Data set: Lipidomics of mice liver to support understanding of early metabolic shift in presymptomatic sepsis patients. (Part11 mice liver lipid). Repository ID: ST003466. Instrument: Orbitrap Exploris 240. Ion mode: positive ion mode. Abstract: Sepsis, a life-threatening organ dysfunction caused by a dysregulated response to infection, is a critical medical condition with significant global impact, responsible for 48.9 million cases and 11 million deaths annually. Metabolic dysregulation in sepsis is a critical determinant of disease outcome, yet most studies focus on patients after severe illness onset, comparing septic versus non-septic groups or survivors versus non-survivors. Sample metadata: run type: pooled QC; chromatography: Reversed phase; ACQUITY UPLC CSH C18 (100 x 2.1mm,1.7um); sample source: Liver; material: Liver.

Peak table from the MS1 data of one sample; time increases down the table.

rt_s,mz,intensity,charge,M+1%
136,523.097,4.3e6,1,43
136,568.155,2.6e6,1,50
136,545.079,6.6e5,1,44
136,582.172,4.2e5,1,58
136,561.053,8.7e5,1,38
138,445.120,1.8e6,-,-
138,494.173,6.2e5,1,43
138,447.118,4.1e5,1,27
139,538.387,7.3e5,1,28
139,725.278,4.3e5,1,65
140,623.064,5.3e5,1,45
140,463.131,3.0e6,1,40
140,480.157,2.8e6,1,37
140,547.083,1.3e6,1,45
140,424.415,4.6e5,1,28
140,415.037,3.2e5,1,33
141,519.139,4.9e6,1,50
141,704.193,1.9e6,1,66
142,587.389,3.9e5,1,47
142,732.224,3.2e5,1,63
142,579.106,9.1e5,1,52
142,616.141,5.5e5,-,-
143,597.116,1.8e6,1,51
144,690.141,2.8e6,1,62
144,718.172,1.2e6,1,64
144,643.414,8.1e5,1,41
144,746.203,4.6e5,1,62
144,214.918,3.3e5,-,-
145,297.082,2.1e6,-,-
145,596.223,1.7e6,1,60
145,299.062,1.2e6,-,-
145,357.049,7.0e5,1,39
145,431.384,6.8e5,1,24
145,298.082,4.9e5,-,-
145,568.192,3.8e5,1,39
145,610.239,3.6e5,-,-
145,281.051,3.4e5,1,23
146,559.131,2.4e6,1,51
146,575.105,1.6e6,1,54
146,228.196,5.5e5,1,16
